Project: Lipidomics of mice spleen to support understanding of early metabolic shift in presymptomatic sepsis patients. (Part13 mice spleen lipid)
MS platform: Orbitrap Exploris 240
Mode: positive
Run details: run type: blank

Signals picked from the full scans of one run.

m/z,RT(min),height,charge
684.614,14.90,3.6e5,1
754.550,14.92,2.5e5,-
772.685,14.94,1.9e7,1
699.596,14.94,1.6e7,1
721.577,14.94,1.0e7,1
737.546,14.94,3.1e6,1
744.654,14.94,2.6e6,1
732.617,14.94,1.0e6,1
788.678,14.94,6.7e5,1
786.701,14.94,6.3e5,1
758.671,14.95,2.7e6,1
800.716,14.95,7.5e5,1
757.649,14.95,7.0e5,-
753.545,14.95,4.0e5,-
202.078,14.96,9.9e5,1
1054.297,15.17,1.6e6,1
1110.359,15.17,2.8e5,-
1096.324,15.17,2.6e5,1
1111.360,15.18,3.2e5,1
288.922,15.22,4.9e5,-
906.849,15.27,2.4e5,1
712.645,15.33,3.0e5,1
1128.316,15.43,1.2e6,1
1184.378,15.43,3.2e5,1
1169.342,15.43,2.4e5,1
1202.334,15.66,9.5e5,1
1244.361,15.66,2.9e5,1
1258.397,15.66,2.8e5,1
740.676,15.72,2.9e5,1
1276.353,15.86,8.7e5,1
1332.416,15.86,2.5e5,-
1333.416,15.87,3.7e5,1
1318.381,15.87,2.5e5,1
728.659,15.91,1.8e6,1
705.583,15.92,6.8e6,1
700.628,15.92,6.6e6,1
756.690,15.92,6.3e6,1
742.676,15.92,1.9e6,1
721.553,15.92,1.6e6,1
683.601,15.92,9.3e5,1
741.653,15.92,4.5e5,-
898.770,15.99,5.7e5,1
954.833,15.99,2.6e5,1
903.726,16.01,4.0e5,1
1350.372,16.05,6.8e5,1
1406.435,16.05,2.3e5,1
768.708,16.07,4.1e5,1
824.770,16.07,2.4e5,1
898.785,16.20,2.7e5,1
1424.391,16.23,5.1e5,1
782.723,16.23,3.6e5,1
926.802,16.34,2.8e5,-
721.579,16.35,4.5e5,1
722.528,16.35,3.6e5,-
556.442,16.35,2.7e5,-
855.815,16.36,7.1e5,-
774.690,16.36,2.9e5,-
731.534,16.36,2.5e5,1
829.798,16.37,4.5e7,1
885.861,16.37,2.2e7,1
834.754,16.37,1.7e7,1
871.846,16.37,8.2e6,1
850.728,16.37,7.3e6,1
857.830,16.37,5.5e6,1
828.792,16.37,2.9e6,-
202.078,16.37,2.5e6,1
884.855,16.37,1.3e6,-
833.747,16.37,1.2e6,-
870.830,16.37,1.0e6,-
856.817,16.37,6.5e5,-
913.893,16.37,6.1e5,1
203.086,16.37,6.1e5,-
899.877,16.37,4.5e5,1
902.741,16.37,3.1e5,1
764.573,16.37,2.5e5,-
852.800,16.38,6.0e5,1
849.722,16.38,4.5e5,-
748.546,16.38,2.4e5,-
750.556,16.38,2.4e5,-
796.739,16.39,9.8e5,1
801.694,16.39,5.2e5,1
823.759,16.39,2.9e5,1
817.668,16.39,2.3e5,1
838.785,16.40,2.7e5,-
822.754,16.41,2.9e5,-
848.770,16.44,3.4e5,1
879.741,16.44,2.7e5,1
874.786,16.45,5.4e5,1
900.802,16.45,3.9e5,1
930.848,16.45,2.7e5,1
815.710,16.52,3.1e5,1
810.755,16.54,5.5e5,1
866.817,16.55,3.3e5,1
824.770,16.69,1.4e6,1
880.833,16.69,1.0e6,1
829.725,16.69,8.7e5,1
845.700,16.69,4.0e5,1
932.864,16.69,3.1e5,1
850.786,16.70,7.4e5,1
876.801,16.70,6.3e5,1
902.817,16.70,5.6e5,1
906.848,16.70,4.1e5,1
855.741,16.70,4.0e5,1
866.818,16.70,3.6e5,1
881.757,16.70,3.4e5,1
958.879,16.70,2.7e5,1
907.772,16.71,2.7e5,1
843.742,16.83,2.5e5,1
894.849,16.84,5.1e5,1
838.786,16.84,4.8e5,1
675.678,16.86,4.8e6,1
1316.295,16.86,7.8e5,1
1337.259,16.86,5.0e5,-
696.608,16.86,4.1e5,1
674.672,16.86,3.3e5,-
703.709,16.86,2.9e5,-
1333.322,16.88,1.4e7,1
369.352,16.88,1.0e7,1
1338.277,16.88,5.1e6,1
1332.316,16.88,1.7e6,-
680.633,16.88,1.0e6,1
1354.251,16.88,8.3e5,1
1026.995,16.88,7.3e5,1
700.596,16.88,4.0e5,1
664.457,16.88,3.9e5,1
681.484,16.88,3.1e5,-
548.504,16.89,3.1e5,-
908.864,16.96,5.5e5,1
857.757,16.96,4.8e5,1
878.816,16.96,3.3e5,1
873.730,16.96,2.5e5,1
852.801,16.97,8.8e5,1
880.833,17.22,6.1e5,1
885.788,17.22,3.0e5,1
936.896,17.23,3.6e5,1
908.864,17.46,3.9e5,1
964.927,17.46,2.6e5,1
371.240,19.92,4.5e5,-
228.105,20.40,8.0e5,-
216.923,20.97,3.5e5,-
304.300,20.99,3.5e5,1
388.394,21.00,2.9e6,1
360.363,21.00,1.4e6,1
217.105,21.00,3.6e5,-
272.944,21.01,5.0e5,1
295.957,21.01,3.9e5,-
226.952,21.02,1.5e6,1
430.914,21.02,6.9e5,1
362.926,21.02,4.8e5,-
566.889,21.02,4.2e5,-
498.901,21.02,4.1e5,-
634.876,21.02,3.3e5,-
702.864,21.02,2.9e5,-
408.919,21.02,2.7e5,1
424.897,21.03,3.2e5,-
242.925,21.03,2.7e5,-
288.922,21.04,8.1e5,-
492.884,21.04,2.7e5,-
513.843,21.17,2.4e5,-
513.843,21.24,3.2e5,-
